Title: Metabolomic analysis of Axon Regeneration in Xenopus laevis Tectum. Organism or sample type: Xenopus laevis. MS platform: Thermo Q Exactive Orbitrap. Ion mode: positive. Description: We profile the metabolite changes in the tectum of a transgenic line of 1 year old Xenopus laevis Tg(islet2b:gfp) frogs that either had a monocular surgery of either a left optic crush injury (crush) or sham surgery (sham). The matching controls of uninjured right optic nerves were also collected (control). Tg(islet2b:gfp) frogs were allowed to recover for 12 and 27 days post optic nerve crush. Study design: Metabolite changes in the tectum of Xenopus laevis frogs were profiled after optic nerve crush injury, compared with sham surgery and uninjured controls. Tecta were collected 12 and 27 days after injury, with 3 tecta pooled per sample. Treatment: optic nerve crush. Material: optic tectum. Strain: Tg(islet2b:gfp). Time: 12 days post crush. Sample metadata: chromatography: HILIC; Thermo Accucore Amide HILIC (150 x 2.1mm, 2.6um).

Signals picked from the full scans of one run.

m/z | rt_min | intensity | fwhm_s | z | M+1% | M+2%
479.3579 | 1.32 | 3.0e5 | 4 | - | - | -
503.3539 | 1.32 | 3.0e5 | 6 | - | - | -
114.1278 | 1.32 | 3.0e5 | 5 | - | - | -
534.3467 | 1.32 | 3.0e5 | 6 | - | - | -
434.2657 | 1.32 | 3.0e5 | 4 | - | - | -
352.1813 | 1.32 | 3.0e5 | 9 | - | - | -
773.4428 | 1.32 | 2.9e5 | 5 | - | - | -
313.1975 | 1.32 | 2.9e5 | 5 | - | - | -
220.0791 | 1.32 | 2.9e5 | 6 | - | - | -
319.1354 | 1.32 | 2.9e5 | 4 | - | - | -
385.2913 | 1.32 | 2.9e5 | 6 | - | - | -
495.2396 | 1.32 | 2.9e5 | 6 | - | - | -
702.5342 | 1.32 | 2.9e5 | 5 | - | - | -
400.2527 | 1.32 | 2.8e5 | 5 | - | - | -
474.2896 | 1.32 | 2.8e5 | 6 | 1 | 19 | -
461.2855 | 1.32 | 2.8e5 | 5 | - | - | -
688.5185 | 1.32 | 2.8e5 | 7 | - | - | -
608.3831 | 1.32 | 2.8e5 | 4 | - | - | -
352.3048 | 1.32 | 2.8e5 | 4 | - | - | -
347.1667 | 1.32 | 2.7e5 | 5 | - | - | -
254.1590 | 1.32 | 2.7e5 | 4 | - | - | -
439.2209 | 1.32 | 2.7e5 | 6 | - | - | -
407.1666 | 1.32 | 2.7e5 | 6 | - | - | -
387.0860 | 1.32 | 2.7e5 | 4 | - | - | -
541.2607 | 1.32 | 2.7e5 | 5 | - | - | -
434.3115 | 1.32 | 2.7e5 | 4 | - | - | -
215.1249 | 1.32 | 2.6e5 | 9 | - | - | -
314.1798 | 1.32 | 2.6e5 | 4 | - | - | -
540.4454 | 1.32 | 2.6e5 | 4 | - | - | -
505.3122 | 1.32 | 2.6e5 | 5 | - | - | -
659.3510 | 1.32 | 2.6e5 | 4 | - | - | -
319.1718 | 1.32 | 2.5e5 | 4 | - | - | -
722.5029 | 1.32 | 2.5e5 | 5 | - | - | -
71.0820 | 1.32 | 2.5e5 | 4 | - | - | -
549.3383 | 1.32 | 2.5e5 | 7 | - | - | -
312.3616 | 1.32 | 2.5e5 | 4 | - | - | -
127.1229 | 1.32 | 2.4e5 | 7 | - | - | -
630.4769 | 1.32 | 2.4e5 | 6 | - | - | -
763.3775 | 1.32 | 2.4e5 | 8 | - | - | -
423.1614 | 1.32 | 2.4e5 | 5 | - | - | -
504.3362 | 1.32 | 2.4e5 | 4 | - | - | -
270.1903 | 1.32 | 2.4e5 | 4 | - | - | -
489.3382 | 1.32 | 2.4e5 | 4 | - | - | -
326.2530 | 1.32 | 2.4e5 | 8 | - | - | -
561.3957 | 1.32 | 2.4e5 | 5 | - | - | -
252.1435 | 1.32 | 2.4e5 | 6 | - | - | -
680.4043 | 1.32 | 2.4e5 | 8 | - | - | -
496.4193 | 1.32 | 2.4e5 | 4 | - | - | -
475.3018 | 1.32 | 2.4e5 | 9 | - | - | -
615.3254 | 1.32 | 2.4e5 | 4 | - | - | -
511.2138 | 1.32 | 2.4e5 | 5 | - | - | -
346.2311 | 1.32 | 2.4e5 | 10 | - | - | -
440.4086 | 1.32 | 2.3e5 | 6 | - | - | -
437.1925 | 1.32 | 2.3e5 | 4 | - | - | -
810.5559 | 1.32 | 2.3e5 | 4 | - | - | -
634.4505 | 1.32 | 2.3e5 | 7 | - | - | -
231.1267 | 1.32 | 2.3e5 | 5 | - | - | -
89.0600 | 1.32 | 2.3e5 | 3 | - | - | -
575.4111 | 1.32 | 2.3e5 | 4 | - | - | -
481.2033 | 1.32 | 2.3e5 | 10 | - | - | -
371.2757 | 1.32 | 2.2e5 | 7 | - | - | -
461.3471 | 1.32 | 2.2e5 | 5 | - | - | -
90.9770 | 1.32 | 2.2e5 | 6 | - | - | -
563.3543 | 1.32 | 2.2e5 | 7 | - | - | -
678.4763 | 1.32 | 2.2e5 | 6 | - | - | -
389.2498 | 1.32 | 2.1e5 | 4 | - | - | -
480.2888 | 1.32 | 2.1e5 | 4 | - | - | -
376.2580 | 1.32 | 2.1e5 | 7 | - | - | -
421.2032 | 1.32 | 2.1e5 | 4 | - | - | -
724.4306 | 1.32 | 2.1e5 | 6 | - | - | -
713.4425 | 1.32 | 2.1e5 | 7 | - | - | -
296.1697 | 1.32 | 2.1e5 | 6 | - | - | -
377.1772 | 1.32 | 2.0e5 | 7 | - | - | -
94.0655 | 1.32 | 2.0e5 | 10 | - | - | -
766.5286 | 1.32 | 2.0e5 | 6 | - | - | -
703.3775 | 1.32 | 2.0e5 | 5 | - | - | -
529.2700 | 1.32 | 2.0e5 | 6 | - | - | -
840.5652 | 1.32 | 2.0e5 | 4 | - | - | -
518.3162 | 1.32 | 2.0e5 | 6 | - | - | -
669.4164 | 1.32 | 1.9e5 | 7 | - | - | -
405.0521 | 1.32 | 1.9e5 | 5 | - | - | -
584.4713 | 1.32 | 1.9e5 | 6 | - | - | -
276.2680 | 1.32 | 1.9e5 | 7 | - | - | -
363.1402 | 1.32 | 1.9e5 | 5 | - | - | -
97.0763 | 1.32 | 1.8e5 | 5 | - | - | -
790.5863 | 1.32 | 1.8e5 | 5 | - | - | -
585.2866 | 1.32 | 1.8e5 | 6 | - | - | -
437.1775 | 1.32 | 1.8e5 | 5 | - | - | -
628.4973 | 1.32 | 1.8e5 | 5 | - | - | -
674.5028 | 1.32 | 1.7e5 | 7 | - | - | -
546.3980 | 1.32 | 1.7e5 | 5 | - | - | -
210.1331 | 1.32 | 1.7e5 | 5 | - | - | -
660.4876 | 1.32 | 1.7e5 | 4 | - | - | -
590.4241 | 1.32 | 1.7e5 | 6 | 1 | 24 | -
562.3416 | 1.32 | 1.7e5 | 6 | - | - | -
465.2293 | 1.32 | 1.7e5 | 4 | - | - | -
772.6123 | 1.32 | 1.6e5 | 8 | - | - | -
115.1230 | 1.32 | 1.6e5 | 8 | - | - | -
341.2272 | 1.32 | 1.6e5 | 9 | - | - | -
485.2440 | 1.32 | 1.6e5 | 4 | - | - | -
672.5239 | 1.32 | 1.6e5 | 3 | - | - | -
776.5709 | 1.32 | 1.6e5 | 5 | - | - | -
732.5442 | 1.32 | 1.6e5 | 7 | - | - | -
460.3100 | 1.34 | 2.4e5 | 6 | - | - | -
372.2580 | 1.36 | 9.0e5 | 9 | - | - | -
327.2002 | 1.36 | 1.9e5 | 8 | - | - | -
393.2082 | 1.37 | 1.7e6 | 10 | - | - | -
534.3104 | 1.37 | 3.8e5 | 9 | 1 | 19 | -
578.3363 | 1.41 | 1.8e5 | 7 | - | - | -
373.2612 | 1.41 | 1.6e5 | 6 | - | - | -
416.2840 | 1.43 | 4.2e5 | 10 | - | - | -
394.2116 | 1.43 | 3.0e5 | 10 | - | - | -
261.1301 | 1.53 | 1.7e6 | 4 | 1 | 12 | -
453.2082 | 1.53 | 1.7e6 | 4 | 1 | 23 | 6
256.2990 | 1.53 | 1.5e6 | 4 | 1 | 15 | -
298.3095 | 1.53 | 1.1e6 | 4 | 1 | 28 | -
83.0608 | 1.53 | 1.1e6 | 4 | 1 | 4 | -
328.2319 | 1.53 | 1.1e6 | 4 | 1 | 13 | -
321.1300 | 1.53 | 1.0e6 | 4 | 1 | 14 | 6
279.0925 | 1.53 | 9.3e5 | 4 | 1 | 24 | -
497.2343 | 1.53 | 8.5e5 | 4 | 1 | 28 | -
217.1041 | 1.53 | 8.4e5 | 4 | - | - | -
205.0789 | 1.53 | 7.6e5 | 4 | - | - | -
79.9902 | 1.53 | 6.6e5 | 4 | - | - | -
277.1040 | 1.53 | 6.1e5 | 4 | 1 | 10 | -
416.2840 | 1.53 | 6.1e5 | 4 | - | - | -
146.1172 | 1.53 | 5.1e5 | 4 | 1 | 8 | -
212.1486 | 1.53 | 5.1e5 | 4 | - | - | -
239.1481 | 1.53 | 4.8e5 | 4 | 1 | 13 | -
263.0881 | 1.53 | 4.5e5 | 4 | 1 | 27 | -
360.3612 | 1.53 | 4.3e5 | 4 | 1 | 32 | -
282.3146 | 1.53 | 4.1e5 | 4 | 1 | 17 | 28
88.1124 | 1.53 | 4.0e5 | 4 | - | - | -
438.2377 | 1.53 | 3.9e5 | 4 | - | - | -
283.1741 | 1.53 | 3.8e5 | 4 | - | - | -
318.2912 | 1.53 | 3.6e5 | 4 | - | - | -
240.1798 | 1.53 | 3.4e5 | 4 | - | - | -
195.1222 | 1.53 | 3.1e5 | 4 | - | - | -
133.0758 | 1.53 | 2.7e5 | 4 | - | - | -
488.3565 | 1.53 | 2.7e5 | 4 | - | - | -
198.0972 | 1.53 | 2.6e5 | 4 | - | - | -
324.1501 | 1.53 | 2.6e5 | 4 | - | - | -
180.0585 | 1.53 | 2.5e5 | 4 | - | - | -
118.0862 | 1.53 | 2.4e5 | 4 | - | - | -
273.1664 | 1.53 | 2.3e5 | 4 | - | - | -
346.3093 | 1.53 | 2.3e5 | 4 | 1 | 28 | -
277.1131 | 1.53 | 2.1e5 | 4 | 1 | 26 | -
87.0920 | 1.53 | 2.1e5 | 4 | - | - | -
578.3363 | 1.53 | 2.1e5 | 4 | - | - | -
522.3177 | 1.53 | 2.1e5 | 4 | - | - | -
354.1474 | 1.53 | 2.0e5 | 4 | - | - | -
421.3160 | 1.53 | 1.9e5 | 4 | 1 | 16 | -
597.3380 | 1.53 | 1.8e5 | 4 | 1 | 38 | -
352.1813 | 1.53 | 1.8e5 | 4 | - | - | -
490.2843 | 1.53 | 1.8e5 | 4 | - | - | -
123.0552 | 1.53 | 1.7e5 | 4 | - | - | -
526.4297 | 1.53 | 1.7e5 | 4 | 1 | 35 | -
493.3120 | 1.53 | 1.7e5 | 4 | - | - | -
553.3120 | 1.53 | 1.7e5 | 4 | - | - | -
612.3668 | 1.53 | 1.6e5 | 4 | - | - | -
373.2612 | 1.53 | 1.5e5 | 4 | - | - | -
631.2989 | 1.53 | 1.5e5 | 4 | - | - | -
444.3303 | 1.53 | 1.5e5 | 4 | - | - | -
570.4560 | 1.53 | 1.4e5 | 4 | - | - | -
482.4036 | 1.53 | 1.4e5 | 4 | - | - | -
141.1383 | 1.53 | 1.4e5 | 4 | - | - | -
641.3645 | 1.53 | 1.4e5 | 4 | - | - | -
123.0790 | 1.53 | 1.3e5 | 4 | - | - | -
312.2887 | 1.53 | 1.3e5 | 4 | - | - | -
285.2092 | 1.53 | 1.3e5 | 4 | - | - | -
133.0758 | 1.63 | 1.5e6 | 4 | - | - | -
318.2913 | 1.63 | 1.5e6 | 4 | 1 | 19 | 28
576.4088 | 1.63 | 1.4e6 | 4 | 1 | 24 | -
125.1072 | 1.63 | 1.4e6 | 4 | - | - | -
233.0780 | 1.63 | 1.4e6 | 4 | - | - | -
416.2841 | 1.63 | 1.3e6 | 4 | - | - | -
532.3828 | 1.63 | 1.3e6 | 4 | 1 | 32 | 1
240.1799 | 1.63 | 1.2e6 | 4 | - | - | -
173.0781 | 1.63 | 1.2e6 | 4 | - | - | -
346.3094 | 1.63 | 1.2e6 | 4 | 1 | 26 | -
95.0607 | 1.63 | 1.1e6 | 4 | - | - | -
566.3439 | 1.63 | 1.0e6 | 4 | 1 | 30 | 22
488.3567 | 1.63 | 1.0e6 | 4 | 1 | 28 | -
283.1743 | 1.63 | 1.0e6 | 4 | - | - | -
324.1502 | 1.63 | 9.7e5 | 4 | - | - | -
81.0452 | 1.63 | 9.6e5 | 4 | - | - | -
620.4349 | 1.63 | 9.4e5 | 4 | 1 | 40 | -
460.3102 | 1.63 | 9.3e5 | 4 | - | - | -
132.0030 | 1.63 | 9.3e5 | 4 | - | - | -
610.3699 | 1.63 | 8.9e5 | 4 | 1 | 32 | 41
208.1174 | 1.63 | 8.7e5 | 4 | - | - | -
386.2372 | 1.63 | 8.6e5 | 4 | 1 | 20 | -
352.1814 | 1.63 | 8.6e5 | 4 | - | - | -
277.1132 | 1.63 | 8.5e5 | 4 | - | - | -
139.1227 | 1.63 | 8.4e5 | 4 | - | - | -
215.1249 | 1.63 | 8.4e5 | 4 | - | - | -
141.1383 | 1.63 | 8.3e5 | 4 | - | - | -
337.1454 | 1.63 | 8.2e5 | 4 | - | - | -
100.1123 | 1.63 | 8.1e5 | 4 | - | - | -
664.4611 | 1.63 | 8.0e5 | 4 | 1 | 35 | -
123.0790 | 1.63 | 8.0e5 | 4 | - | - | -
69.0453 | 1.63 | 7.9e5 | 4 | - | - | -
654.3960 | 1.63 | 7.9e5 | 4 | - | - | -
318.2782 | 1.63 | 7.5e5 | 4 | - | - | -
342.2112 | 1.63 | 7.5e5 | 4 | - | - | -
87.1002 | 1.63 | 7.5e5 | 4 | - | - | -
326.3771 | 1.63 | 7.3e5 | 4 | - | - | -
118.1226 | 1.63 | 7.3e5 | 4 | - | - | -
597.3383 | 1.63 | 7.2e5 | 4 | - | - | -
132.1017 | 1.63 | 7.1e5 | 4 | - | - | -
421.3161 | 1.63 | 7.0e5 | 4 | - | - | -
228.2680 | 1.63 | 7.0e5 | 4 | - | - | -
106.0458 | 1.63 | 7.0e5 | 4 | - | - | -
553.3122 | 1.63 | 7.0e5 | 4 | - | - | -
504.3363 | 1.63 | 6.9e5 | 4 | - | - | -
430.2635 | 1.63 | 6.7e5 | 4 | - | - | -
493.3122 | 1.63 | 6.7e5 | 4 | - | - | -
296.2939 | 1.63 | 6.4e5 | 4 | - | - | -
196.2055 | 1.63 | 6.3e5 | 4 | - | - | -
242.2835 | 1.63 | 6.2e5 | 4 | - | - | -
641.3645 | 1.63 | 6.1e5 | 4 | - | - | -
111.0917 | 1.63 | 6.1e5 | 4 | - | - | -
203.1749 | 1.63 | 6.0e5 | 4 | - | - | -
116.1070 | 1.63 | 5.9e5 | 4 | - | - | -
314.3044 | 1.63 | 5.9e5 | 4 | - | - | -
312.2887 | 1.63 | 5.8e5 | 4 | - | - | -
522.3179 | 1.63 | 5.7e5 | 4 | - | - | -
631.2992 | 1.63 | 5.6e5 | 4 | - | - | -
698.4222 | 1.63 | 5.3e5 | 4 | - | - | -
270.2784 | 1.63 | 5.2e5 | 4 | - | - | -
87.0921 | 1.63 | 5.1e5 | 4 | - | - | -
474.2895 | 1.63 | 5.1e5 | 4 | - | - | -
708.4873 | 1.63 | 5.1e5 | 4 | - | - | -
313.1976 | 1.63 | 4.9e5 | 6 | - | - | -
444.3305 | 1.63 | 4.9e5 | 4 | - | - | -
509.2861 | 1.63 | 4.8e5 | 4 | - | - | -
478.2919 | 1.63 | 4.7e5 | 4 | - | - | -
308.2424 | 1.63 | 4.6e5 | 4 | - | - | -
121.0162 | 1.63 | 4.5e5 | 5 | - | - | -
153.1383 | 1.63 | 4.5e5 | 4 | - | - | -
587.2731 | 1.63 | 4.5e5 | 4 | - | - | -
537.3383 | 1.63 | 4.4e5 | 4 | - | - | -
331.2081 | 1.63 | 4.4e5 | 4 | - | - | -
130.1588 | 1.63 | 4.3e5 | 4 | - | - | -
578.3365 | 1.63 | 4.0e5 | 4 | - | - | -
368.4241 | 1.63 | 3.9e5 | 4 | - | - | -
342.1009 | 1.63 | 3.9e5 | 4 | - | - | -
527.2730 | 1.63 | 3.8e5 | 4 | - | - | -
449.2859 | 1.63 | 3.8e5 | 4 | - | - | -
512.4144 | 1.63 | 3.8e5 | 4 | - | - | -
270.3147 | 1.63 | 3.8e5 | 4 | - | - | -
556.4402 | 1.63 | 3.7e5 | 4 | - | - | -
371.0911 | 1.63 | 3.6e5 | 4 | - | - | -
685.3904 | 1.63 | 3.6e5 | 4 | - | - | -
622.3627 | 1.63 | 3.6e5 | 4 | - | - | -
468.3884 | 1.63 | 3.5e5 | 4 | - | - | -
182.1899 | 1.63 | 3.5e5 | 4 | - | - | -
271.2736 | 1.63 | 3.4e5 | 4 | - | - | -
303.1406 | 1.63 | 3.4e5 | 5 | - | - | -
302.2834 | 1.63 | 3.3e5 | 6 | - | - | -
206.1018 | 1.63 | 3.3e5 | 6 | - | - | -
483.2472 | 1.63 | 3.2e5 | 4 | - | - | -
581.3642 | 1.63 | 3.2e5 | 4 | - | - | -
168.0651 | 1.63 | 3.2e5 | 4 | - | - | -
114.1278 | 1.63 | 3.2e5 | 4 | - | - | -
449.3474 | 1.63 | 3.2e5 | 4 | - | - | -
121.9743 | 1.63 | 3.1e5 | 6 | - | - | -
526.4298 | 1.63 | 3.1e5 | 4 | - | - | -
498.3985 | 1.63 | 3.0e5 | 4 | - | - | -
548.3624 | 1.63 | 3.0e5 | 4 | - | - | -
482.4034 | 1.63 | 3.0e5 | 4 | - | - | -
429.2795 | 1.63 | 2.9e5 | 4 | - | - | -
440.3568 | 1.63 | 2.9e5 | 4 | - | - | -
666.3885 | 1.63 | 2.9e5 | 4 | - | - | -
210.1331 | 1.63 | 2.7e5 | 5 | - | - | -
299.3050 | 1.63 | 2.6e5 | 4 | - | - | -
285.2892 | 1.63 | 2.5e5 | 4 | - | - | -
127.1229 | 1.63 | 2.5e5 | 7 | - | - | -
786.4745 | 1.63 | 2.5e5 | 4 | - | - | -
366.2910 | 1.63 | 2.5e5 | 4 | - | - | -
752.5129 | 1.63 | 2.5e5 | 4 | - | - | -
742.4484 | 1.63 | 2.4e5 | 4 | - | - | -
614.4820 | 1.63 | 2.4e5 | 4 | - | - | -
473.3054 | 1.63 | 2.4e5 | 5 | 1 | 14 | -
385.2532 | 1.63 | 2.4e5 | 9 | - | - | -
97.0763 | 1.63 | 2.3e5 | 4 | - | - | -
570.4558 | 1.63 | 2.3e5 | 4 | - | - | -
625.3905 | 1.63 | 2.3e5 | 4 | - | - | -
416.2266 | 1.63 | 2.3e5 | 5 | - | - | -
656.3919 | 1.63 | 2.2e5 | 4 | - | - | -
250.2006 | 1.63 | 2.2e5 | 4 | - | - | -
454.3725 | 1.63 | 2.1e5 | 4 | - | - | -
168.1227 | 1.63 | 2.0e5 | 8 | - | - | -
528.4089 | 1.63 | 2.0e5 | 4 | - | - | -
71.0820 | 1.63 | 2.0e5 | 4 | - | - | -
106.0864 | 1.63 | 1.9e5 | 5 | - | - | -
659.5815 | 1.63 | 1.9e5 | 7 | - | - | -
710.4149 | 1.63 | 1.9e5 | 4 | - | - | -
424.3620 | 1.63 | 1.9e5 | 4 | - | - | -
517.3314 | 1.63 | 1.8e5 | 10 | 1 | 26 | -
636.3786 | 1.63 | 1.7e5 | 4 | - | - | -
296.2423 | 1.63 | 1.7e5 | 7 | - | - | -
312.2005 | 1.63 | 1.7e5 | 5 | - | - | -
402.2687 | 1.63 | 1.6e5 | 5 | - | - | -
190.1069 | 1.63 | 1.6e5 | 12 | - | - | -
97.0399 | 1.63 | 1.5e5 | 7 | - | - | -
404.2476 | 1.63 | 1.5e5 | 8 | - | - | -
534.3466 | 1.63 | 1.5e5 | 4 | - | - | -
548.3255 | 1.63 | 1.5e5 | 4 | - | - | -
462.2407 | 1.63 | 1.4e5 | 7 | - | - | -
358.2061 | 1.63 | 1.4e5 | 6 | - | - | -
446.2945 | 1.63 | 1.3e5 | 3 | - | - | -
400.2527 | 1.63 | 1.3e5 | 6 | - | - | -
430.2637 | 1.70 | 1.7e6 | 4 | - | - | -
569.3132 | 1.70 | 1.7e6 | 4 | 1 | 22 | -
240.1800 | 1.70 | 1.7e6 | 3 | - | - | -
337.1457 | 1.70 | 1.7e6 | 3 | - | - | -
675.3261 | 1.70 | 1.7e6 | 5 | - | - | -
587.2736 | 1.70 | 1.7e6 | 4 | - | - | -
537.3386 | 1.70 | 1.7e6 | 4 | - | - | -
130.1589 | 1.70 | 1.7e6 | 4 | - | - | -
348.3254 | 1.70 | 1.7e6 | 5 | - | - | -
196.2056 | 1.70 | 1.7e6 | 4 | 1 | 1 | -
220.0899 | 1.70 | 1.6e6 | 3 | - | - | -
543.2474 | 1.70 | 1.6e6 | 5 | - | - | -
504.3367 | 1.70 | 1.6e6 | 4 | 1 | 5 | -
331.2083 | 1.70 | 1.6e6 | 4 | - | - | -
708.4880 | 1.70 | 1.6e6 | 4 | 1 | 43 | -
153.1384 | 1.70 | 1.6e6 | 4 | - | - | -
316.2112 | 1.70 | 1.6e6 | 4 | 1 | 5 | -
313.3205 | 1.70 | 1.6e6 | 5 | - | - | -
478.2920 | 1.70 | 1.5e6 | 4 | 1 | 33 | -
182.1900 | 1.70 | 1.5e6 | 4 | 1 | 2 | -
81.9883 | 1.70 | 1.5e6 | 7 | - | - | -
685.3912 | 1.70 | 1.5e6 | 4 | - | - | -
449.2863 | 1.70 | 1.5e6 | 4 | - | - | -
527.2737 | 1.70 | 1.5e6 | 4 | - | - | -
342.3360 | 1.70 | 1.4e6 | 5 | - | - | -
742.4484 | 1.70 | 1.4e6 | 4 | 1 | 31 | -
526.4302 | 1.70 | 1.3e6 | 4 | - | - | -
330.3147 | 1.70 | 1.3e6 | 5 | - | - | -
581.3649 | 1.70 | 1.3e6 | 4 | - | - | -
398.2406 | 1.70 | 1.3e6 | 7 | - | - | -
719.3522 | 1.70 | 1.3e6 | 5 | - | - | -
303.1409 | 1.70 | 1.3e6 | 4 | - | - | -
474.2899 | 1.70 | 1.3e6 | 4 | 1 | 4 | 33
366.2913 | 1.70 | 1.3e6 | 4 | - | - | -
327.2003 | 1.70 | 1.2e6 | 5 | - | - | -
251.1848 | 1.70 | 1.2e6 | 3 | - | - | -
97.0764 | 1.70 | 1.2e6 | 4 | - | - | -
158.1537 | 1.70 | 1.2e6 | 5 | - | - | -
482.4040 | 1.70 | 1.2e6 | 4 | 1 | 29 | -
272.2941 | 1.70 | 1.2e6 | 5 | - | - | -
114.1278 | 1.70 | 1.2e6 | 4 | - | - | -
368.4243 | 1.70 | 1.2e6 | 4 | - | - | -
371.0917 | 1.70 | 1.2e6 | 4 | - | - | -
271.2739 | 1.70 | 1.2e6 | 3 | - | - | -
270.3149 | 1.70 | 1.2e6 | 4 | - | - | -
483.2475 | 1.70 | 1.2e6 | 4 | - | - | -
438.3779 | 1.70 | 1.2e6 | 5 | - | - | -
729.4176 | 1.70 | 1.2e6 | 5 | - | - | -
119.1179 | 1.70 | 1.1e6 | 5 | - | - | -
302.2836 | 1.70 | 1.1e6 | 4 | - | - | -
121.9744 | 1.70 | 1.1e6 | 4 | - | - | -
338.2601 | 1.70 | 1.1e6 | 5 | 1 | 2 | -
347.1669 | 1.70 | 1.1e6 | 5 | - | - | -
121.0163 | 1.70 | 1.1e6 | 6 | - | - | -
443.3335 | 1.70 | 1.1e6 | 5 | - | - | -
512.4148 | 1.70 | 1.1e6 | 4 | - | - | -
258.2786 | 1.70 | 1.1e6 | 5 | - | - | -
571.2997 | 1.70 | 1.1e6 | 5 | - | - | -
556.4407 | 1.70 | 1.0e6 | 4 | 1 | 36 | -
208.1176 | 1.70 | 1.0e6 | 4 | - | - | -
440.3571 | 1.70 | 1.0e6 | 4 | - | - | -
313.1977 | 1.70 | 1.0e6 | 4 | - | - | -
465.2600 | 1.70 | 1.0e6 | 6 | - | - | -
312.3618 | 1.70 | 1.0e6 | 5 | - | - | -
363.1407 | 1.70 | 1.0e6 | 5 | - | - | -
625.3907 | 1.70 | 1.0e6 | 4 | - | - | -
308.2425 | 1.70 | 1.0e6 | 4 | - | - | -
132.0031 | 1.70 | 9.8e5 | 4 | - | - | -
299.3054 | 1.70 | 9.7e5 | 3 | - | - | -
173.1072 | 1.70 | 9.6e5 | 5 | - | - | -
89.0601 | 1.70 | 9.5e5 | 5 | - | - | -
468.3887 | 1.70 | 9.5e5 | 4 | - | - | -
400.3049 | 1.70 | 9.5e5 | 5 | - | - | -
127.1229 | 1.70 | 9.5e5 | 4 | - | - | -
407.1669 | 1.70 | 9.4e5 | 5 | - | - | -
374.3408 | 1.70 | 9.3e5 | 5 | - | - | -
160.1330 | 1.70 | 9.2e5 | 6 | - | - | -
228.2319 | 1.70 | 9.1e5 | 5 | - | - | -
146.9801 | 1.70 | 8.9e5 | 6 | - | - | -
155.1442 | 1.70 | 8.9e5 | 5 | - | - | -
451.1929 | 1.70 | 8.9e5 | 6 | - | - | -
615.3255 | 1.70 | 8.8e5 | 6 | - | - | -
589.2707 | 1.70 | 8.7e5 | 7 | - | - | -
622.3629 | 1.70 | 8.5e5 | 3 | - | - | -
499.2212 | 1.70 | 8.5e5 | 5 | - | - | -
498.3988 | 1.70 | 8.5e5 | 4 | - | - | -
394.3519 | 1.70 | 8.4e5 | 5 | - | - | -
